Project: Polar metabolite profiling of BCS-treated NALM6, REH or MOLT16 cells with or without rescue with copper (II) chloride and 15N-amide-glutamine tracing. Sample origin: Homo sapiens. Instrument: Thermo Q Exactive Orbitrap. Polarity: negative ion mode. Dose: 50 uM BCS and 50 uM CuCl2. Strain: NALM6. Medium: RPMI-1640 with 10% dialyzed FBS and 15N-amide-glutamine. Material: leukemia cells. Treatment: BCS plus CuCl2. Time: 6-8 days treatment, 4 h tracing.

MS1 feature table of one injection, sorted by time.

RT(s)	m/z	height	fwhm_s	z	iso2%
1179	636.758	1.6e5	6	1	-
1180	578.774	2.1e5	8	1	21
1180	284.899	1.8e5	12	-	-
1180	697.728	1.5e5	6	1	-
1180	538.781	4.2e5	8	1	15
1180	363.860	3.0e5	6	1	-
1180	872.648	2.3e5	8	-	-
1180	766.683	2.1e5	8	-	-
1180	383.857	2.1e5	8	1	-
1180	619.746	1.7e5	5	1	-
1180	611.759	1.5e5	6	1	-
1181	644.745	3.4e5	6	1	-
1181	660.720	2.7e5	7	1	20
1182	432.816	1.1e6	9	1	10
1182	472.809	5.8e5	9	1	13
1182	424.829	3.4e5	7	1	-
1182	371.847	1.9e5	6	1	-
1182	594.748	1.7e5	9	-	-
1183	178.935	2.7e6	20	-	-
1183	366.844	1.3e6	11	1	12
1183	206.912	4.4e5	20	-	-
1183	488.783	3.9e5	9	1	26
1183	554.755	3.7e5	8	1	24
1183	257.982	3.3e5	3	1	-
1183	440.803	1.9e5	7	1	-
1184	676.693	1.8e5	7	1	-
1185	570.729	3.0e5	10	-	-
1185	328.850	2.4e5	14	-	-
1185	180.933	1.9e5	20	-	-
1186	448.790	8.7e5	11	1	24
1186	692.667	1.6e5	8	1	33
1186	326.852	1.9e6	14	-	-
1188	118.959	6.5e5	9	-	-
1188	504.757	3.4e5	13	-	-
1192	72.970	2.7e6	12	-	-
1195	118.959	8.6e5	8	-	-
